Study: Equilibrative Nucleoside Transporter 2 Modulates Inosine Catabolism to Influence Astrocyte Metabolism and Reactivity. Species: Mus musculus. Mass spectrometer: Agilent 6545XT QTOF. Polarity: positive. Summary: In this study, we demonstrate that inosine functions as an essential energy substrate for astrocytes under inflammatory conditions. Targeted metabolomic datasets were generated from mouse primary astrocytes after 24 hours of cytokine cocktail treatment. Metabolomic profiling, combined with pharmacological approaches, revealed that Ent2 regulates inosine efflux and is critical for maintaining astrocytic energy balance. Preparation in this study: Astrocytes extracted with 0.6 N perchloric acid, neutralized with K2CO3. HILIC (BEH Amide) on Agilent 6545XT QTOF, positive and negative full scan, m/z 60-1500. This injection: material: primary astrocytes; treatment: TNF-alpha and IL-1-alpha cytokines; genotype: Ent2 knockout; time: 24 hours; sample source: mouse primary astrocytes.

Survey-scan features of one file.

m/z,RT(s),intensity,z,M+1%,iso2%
139.123,148,2.4e3,1,12,-
170.037,149,2.1e4,1,8,27
98.096,149,5.3e3,-,-,-
141.138,149,4.1e3,1,10,-
228.226,149,1.9e3,-,-,-
84.081,150,2.7e4,1,5,-
216.042,150,2.1e4,1,7,25
158.166,150,1.4e4,-,-,-
89.108,150,6.9e3,-,-,-
199.016,150,6.3e3,1,8,30
157.005,150,3.9e3,-,-,-
260.006,150,2.9e3,-,-,-
135.068,150,1.7e3,-,-,-
129.139,150,9.5e3,1,8,-
112.112,150,3.8e3,-,-,-
342.123,150,1.8e3,-,-,-
75.001,151,1.0e5,-,-,-
75.986,151,9.0e4,-,-,-
215.223,151,2.2e4,1,9,-
203.223,151,4.8e3,1,9,-
115.123,151,2.2e3,-,-,-
93.012,151,1.2e6,1,1,3
92.028,151,1.3e4,-,-,-
146.165,151,7.0e3,1,8,-
127.123,151,3.6e3,-,-,-
204.044,151,1.8e3,-,-,-
227.223,152,1.8e4,-,-,-
86.060,152,2.2e3,-,-,-
158.118,152,3.7e3,1,13,-
85.028,152,2.7e3,-,-,-
218.139,153,2.2e4,1,9,-
171.077,153,3.8e3,-,-,-
336.068,153,1.9e4,1,9,6
330.059,153,6.2e3,1,11,-
428.072,153,3.9e3,1,14,14
203.049,153,2.7e3,-,-,-
59.061,154,1.7e3,-,-,-
139.051,155,3.0e3,-,-,-
239.106,155,3.9e4,1,6,2
141.066,155,6.2e3,-,-,-
261.088,155,3.9e3,-,-,-
331.110,155,1.8e3,-,-,-
75.055,156,8.1e3,-,-,-
144.102,157,2.0e3,-,-,-
120.091,158,2.4e3,-,-,-
186.088,158,7.9e3,-,-,-
342.195,158,2.8e3,1,19,-
111.091,159,5.4e3,-,-,-
118.087,160,8.3e5,1,4,-
204.116,160,3.6e4,1,6,3
187.090,160,1.0e4,1,8,-
156.048,160,8.2e3,1,7,-
173.074,160,7.4e3,1,8,-
170.129,160,5.8e3,1,10,-
89.042,160,4.5e3,-,-,-
114.037,160,2.2e3,-,-,-
114.103,160,1.1e4,1,5,-
138.091,160,4.7e3,1,11,-
260.069,160,4.5e3,-,-,-
97.076,160,2.4e3,-,-,-
273.175,163,2.5e4,1,11,3
90.091,163,8.2e3,1,6,-
251.037,164,2.6e3,-,-,-
182.081,164,1.9e3,1,15,-
136.075,165,3.8e3,1,8,-
103.086,165,1.7e3,-,-,-
130.050,165,7.4e3,1,6,-
211.069,165,3.4e3,-,-,-
84.045,165,3.1e3,-,-,-
165.054,165,2.5e3,-,-,-
523.047,165,1.9e3,-,-,-
74.096,166,5.7e3,-,-,-
92.028,166,1.4e4,-,-,-
129.102,167,2.5e3,-,-,-
99.092,167,5.2e3,-,-,-
276.138,167,3.0e3,1,17,-
200.095,167,2.1e3,-,-,-
262.164,168,7.9e3,1,13,-
138.055,168,7.0e3,-,-,-
224.128,168,4.2e3,-,-,-
155.117,168,3.2e3,-,-,-
72.081,168,7.9e3,1,10,-
215.223,169,1.5e4,1,9,-
146.165,169,7.3e3,1,8,-
229.155,169,3.3e3,-,-,-
129.139,169,7.0e3,1,9,-
112.112,169,2.9e3,-,-,-
241.154,169,2.2e3,-,-,-
170.129,170,8.1e3,-,-,-
204.123,170,7.5e3,1,10,-
169.985,170,5.7e3,-,-,-
59.061,170,2.2e3,-,-,-
104.108,172,7.4e6,1,5,-
60.081,172,7.9e3,-,-,-
88.076,172,4.4e3,-,-,-
148.114,174,1.5e4,-,-,-
147.118,174,3.1e3,-,-,-
138.055,175,1.7e3,-,-,-
136.075,176,2.2e3,-,-,-
204.123,177,1.6e4,1,8,-
118.086,177,6.9e3,1,8,-
72.081,177,1.3e4,-,-,-
85.028,177,2.7e3,-,-,-
141.066,179,1.8e3,-,-,-
239.106,180,1.0e4,1,8,4
261.088,180,3.9e3,1,12,-
277.062,180,2.1e3,-,-,-
148.004,182,7.2e3,-,-,-
523.047,182,3.3e3,1,14,16
126.022,183,1.3e5,1,2,2
251.037,183,1.0e4,-,-,-
773.076,183,5.9e3,1,14,21
501.065,183,3.2e3,1,12,17
626.079,183,2.2e3,1,15,18
398.031,183,2.0e3,-,-,-
108.012,183,3.9e3,-,-,-
186.088,184,2.6e3,-,-,-
114.092,185,3.6e3,-,-,-
200.176,185,1.3e4,1,11,-
157.134,185,8.0e3,1,8,-
143.118,185,2.9e3,-,-,-
260.070,185,2.1e3,-,-,-
169.985,186,5.1e3,-,-,-
137.071,186,9.9e4,1,6,-
159.168,187,2.1e3,-,-,-
94.065,187,3.8e3,-,-,-
70.066,188,5.8e3,1,6,-
138.091,188,3.4e3,-,-,-
83.060,188,2.0e3,-,-,-
116.071,188,1.0e5,1,4,-
141.138,189,7.3e3,-,-,-
98.975,189,6.6e3,-,-,-
172.145,189,4.4e3,-,-,-
155.118,189,3.6e3,1,12,-
224.128,189,5.0e3,1,11,-
227.223,190,2.5e4,1,11,-
98.097,190,8.8e3,-,-,-
111.091,191,3.2e3,-,-,-
130.050,191,1.1e4,1,6,-
84.045,191,4.3e3,-,-,-
211.069,191,2.9e3,-,-,-
89.108,192,1.3e4,-,-,-
128.953,192,2.7e3,-,-,-
290.128,192,8.7e3,1,10,-
176.092,192,5.2e3,-,-,-
139.123,192,3.0e3,1,13,-
158.166,193,2.6e4,-,-,-
115.123,193,3.9e3,-,-,-
144.927,193,2.2e3,-,-,-
84.081,194,5.5e4,1,4,-
146.165,194,3.3e4,1,6,-
127.123,194,7.3e3,1,8,-
81.045,194,1.8e3,-,-,-
215.223,194,6.3e4,1,8,1
129.139,194,3.3e4,1,6,-
203.223,194,1.6e4,-,-,-
112.112,194,1.2e4,1,9,-
257.197,194,6.6e3,1,11,-
160.901,194,4.8e3,-,-,-
198.197,194,1.7e3,-,-,-
314.787,196,4.2e3,-,-,-
370.753,196,2.5e3,-,-,-
330.818,196,2.1e3,-,-,-
412.764,196,2.1e3,-,-,-
510.741,196,1.7e3,-,-,-
176.876,197,1.3e5,1,1,15
94.930,197,1.8e4,-,-,-
96.928,197,2.4e3,-,-,-
526.772,197,2.1e3,-,-,-
372.829,197,5.2e3,-,-,-
470.805,197,3.9e3,-,-,-
290.883,197,2.9e3,-,-,-
192.907,197,1.9e3,-,-,-
374.827,197,1.8e3,-,-,-
568.782,198,6.8e3,1,9,40
486.837,198,1.7e3,-,-,-
666.759,198,7.7e3,1,9,49
764.736,198,6.3e3,1,14,59
960.689,199,3.4e3,1,33,93
136.940,199,1.4e5,1,1,8
862.712,199,3.4e3,1,25,72
1058.665,199,1.9e3,1,30,100
1158.640,199,1.7e3,1,34,-
234.918,200,9.8e4,1,2,13
332.895,200,1.2e5,1,3,20
627.827,200,3.8e3,-,-,-
824.776,201,4.0e3,-,-,-
532.844,201,2.1e3,-,-,-
628.823,201,2.3e4,1,7,-
724.801,201,9.7e3,1,10,47
920.754,201,5.2e3,-,-,-
626.825,202,5.7e4,-,-,-
528.848,202,5.0e4,1,5,31
430.871,202,1.0e4,1,7,29
822.778,203,6.9e3,-,-,-
630.821,203,3.1e3,1,12,-
922.752,203,3.6e3,1,17,27
1020.729,203,1.9e3,1,28,34
1018.730,204,2.4e3,-,-,-
708.826,223,1.8e3,-,-,-
806.803,223,1.7e3,1,19,58
512.874,224,6.4e3,-,-,-
610.850,224,5.8e3,1,11,40
414.897,224,4.6e3,-,-,-
514.872,224,1.9e3,-,-,-
316.920,224,1.8e4,1,5,16
496.900,224,5.2e3,-,-,-
594.877,224,4.5e3,-,-,-
692.853,224,1.7e3,-,-,-
300.946,225,1.3e4,-,-,-
218.943,225,1.2e4,1,3,10
480.926,225,5.5e3,-,-,-
398.923,225,3.2e3,-,-,-
464.952,225,5.9e3,-,-,-
546.955,225,5.8e3,-,-,-
562.929,225,4.3e3,-,-,-
628.958,225,3.2e3,-,-,-
808.936,225,2.0e3,-,-,-
382.948,225,2.0e3,-,-,-
710.960,226,3.0e3,-,-,-
792.963,226,2.3e3,-,-,-
925.021,228,4.2e3,1,20,-
1007.023,228,2.7e3,1,22,-
515.008,228,1.9e4,1,9,2
433.005,228,1.7e4,1,8,-
679.013,228,1.2e4,1,11,2
597.010,228,1.1e4,1,11,-
761.016,228,8.5e3,1,14,3
843.018,228,4.9e3,1,21,-
940.995,228,2.5e3,1,26,-
268.999,229,8.9e4,1,3,1
104.993,229,3.1e4,1,2,-
186.995,229,1.8e4,1,3,-
530.981,229,8.8e3,1,12,7
694.987,229,5.6e3,1,15,8
612.983,229,5.2e3,1,13,-
776.989,229,4.1e3,-,-,-
858.992,229,2.7e3,-,-,-
351.001,229,2.6e3,-,-,-
702.973,229,2.1e3,-,-,-
784.977,229,2.0e3,-,-,-
620.970,229,1.9e3,-,-,-
284.973,229,3.4e4,1,4,4
448.978,229,8.7e3,1,9,6
202.970,229,7.0e3,-,-,-
292.960,229,5.2e3,-,-,-
546.954,229,3.2e3,1,14,17
366.975,229,2.8e3,-,-,-
710.960,229,2.5e3,-,-,-
628.957,229,2.2e3,-,-,-
538.967,229,2.1e3,-,-,-
792.963,229,2.1e3,-,-,-
456.965,229,2.0e3,-,-,-
718.948,229,1.9e3,-,-,-
636.944,229,1.9e3,-,-,-
128.953,230,1.2e4,-,-,-
300.946,230,8.6e3,1,7,13
308.933,230,6.0e3,-,-,-
464.952,230,3.8e3,-,-,-
120.966,230,3.5e3,-,-,-
554.942,230,2.5e3,-,-,-
570.915,230,2.2e3,-,-,-
562.928,230,2.0e3,-,-,-
472.939,230,1.9e3,-,-,-
218.943,230,4.9e3,-,-,-
316.920,230,2.9e3,-,-,-
136.940,231,1.8e4,-,-,-
324.907,231,4.7e3,-,-,-
138.938,231,1.9e3,-,-,-
144.927,231,1.9e4,-,-,-
160.901,232,2.7e4,-,-,-
94.930,232,3.6e3,-,-,-
162.899,232,2.5e3,-,-,-
178.873,233,2.7e3,-,-,-
176.875,234,1.3e4,-,-,-
146.118,240,3.6e4,1,6,-
87.045,240,7.8e3,-,-,-
84.045,241,5.6e4,1,4,-
130.050,241,1.5e4,1,6,-
385.128,241,3.1e3,-,-,-
102.055,241,1.8e3,-,-,-
86.060,242,1.7e3,-,-,-
160.134,243,1.3e4,-,-,-
221.018,247,2.2e4,1,5,-
296.067,247,5.6e5,1,6,5
280.093,247,1.5e5,1,5,1
553.170,247,1.5e5,1,10,5
537.195,247,3.7e4,1,10,2
515.213,247,3.5e4,1,10,2
236.993,247,3.4e4,1,3,4
125.000,247,3.2e4,1,2,-
166.063,247,1.2e4,1,4,-
810.271,247,1.0e4,1,17,6
523.198,247,3.9e3,1,14,-
98.985,247,3.5e3,-,-,-
794.296,247,2.8e3,1,25,-
283.110,247,2.6e3,-,-,-
322.062,247,2.0e3,-,-,-
230.922,247,2.0e3,-,-,-
258.111,248,2.6e6,1,7,1
104.107,248,2.8e5,1,3,-
184.074,248,6.3e4,1,4,1
86.096,248,4.0e4,1,5,-
284.106,248,1.4e4,1,7,-
400.040,248,7.7e3,1,14,9
442.086,248,3.8e3,1,22,10
362.084,248,1.9e4,1,10,4
199.036,248,1.8e3,-,-,-
404.130,249,5.0e3,1,15,-
361.087,249,3.1e3,-,-,-
386.120,249,1.9e3,-,-,-
369.213,254,4.5e3,1,18,-
139.123,254,2.9e3,-,-,-
357.213,255,7.5e3,1,14,-
98.097,265,7.9e3,-,-,-
112.112,266,9.3e3,-,-,-
84.081,266,5.0e4,-,-,-
129.139,266,2.1e4,-,-,-
127.123,266,6.7e3,-,-,-
198.197,267,1.7e3,-,-,-
258.181,268,1.9e3,-,-,-
445.081,269,6.8e3,1,13,8
423.101,270,1.6e5,1,10,4
461.056,270,2.0e4,1,11,10
260.069,270,4.0e3,-,-,-
421.085,270,6.6e4,1,10,-
459.039,270,7.9e3,1,12,-
443.066,270,3.1e3,1,17,-
84.045,272,2.3e5,1,3,-
102.055,272,2.8e4,1,4,-
130.050,272,1.5e4,1,4,-
148.060,272,6.5e3,1,6,-
85.028,272,3.9e3,-,-,-
245.954,272,2.9e3,-,-,-
223.973,272,2.7e3,-,-,-
261.928,272,2.4e3,-,-,-
56.049,273,4.1e3,-,-,-
85.084,277,2.0e3,-,-,-
231.938,279,2.6e3,-,-,-
247.912,279,1.7e3,-,-,-
156.077,281,6.8e3,1,6,-
110.071,281,4.6e3,-,-,-
227.114,281,7.2e3,1,10,-
98.060,282,4.6e3,1,7,-
144.065,282,2.4e3,-,-,-
176.875,285,4.4e3,-,-,-
261.145,286,2.1e3,1,13,-
141.138,289,6.0e3,-,-,-
308.091,291,1.7e3,-,-,-
346.047,291,1.8e3,-,-,-
203.223,297,4.0e3,-,-,-
160.901,298,4.1e3,-,-,-
348.070,301,2.3e4,1,7,-
136.062,302,8.0e3,1,7,-
146.165,302,9.2e3,1,9,-
89.108,303,6.6e3,-,-,-
215.223,305,3.1e4,1,8,-
158.165,305,1.1e4,-,-,-
115.123,305,2.4e3,-,-,-
204.086,307,3.0e3,-,-,-
608.087,307,4.3e3,1,16,-
646.043,307,2.9e3,1,19,-
664.115,308,7.5e3,1,17,-
258.110,308,1.9e3,-,-,-
215.223,310,3.0e4,-,-,-
129.139,311,1.7e4,-,-,-
112.112,311,7.2e3,-,-,-
176.875,311,2.1e3,-,-,-
146.165,312,9.1e3,-,-,-
72.081,312,7.9e3,-,-,-
160.901,312,3.1e3,-,-,-
216.226,312,2.5e3,-,-,-
227.223,313,1.7e4,1,12,-
203.223,313,3.5e3,1,11,-
97.028,314,2.1e3,-,-,-
489.114,315,1.1e4,1,11,-
170.057,316,3.1e3,-,-,-
212.044,316,1.4e5,1,2,-
423.078,316,1.1e4,-,-,-
90.055,316,9.3e3,-,-,-
114.066,316,8.1e3,-,-,-
249.999,316,6.5e3,-,-,-
216.015,316,5.4e3,-,-,-
132.077,316,5.4e3,-,-,-
123.980,316,4.7e3,-,-,-
231.988,316,4.4e3,-,-,-
122.996,316,4.1e3,-,-,-
195.017,316,3.4e3,-,-,-
445.060,316,3.3e3,-,-,-
258.110,316,3.2e3,-,-,-
290.020,316,3.0e3,-,-,-
461.034,316,2.7e3,-,-,-
634.113,316,2.5e3,-,-,-
136.048,316,2.5e3,-,-,-
152.022,316,1.9e3,-,-,-
234.025,316,1.7e3,-,-,-
526.126,317,1.0e4,1,16,6
399.144,318,1.1e4,1,15,5
215.223,319,2.3e4,-,-,-
129.139,319,1.4e4,1,7,-
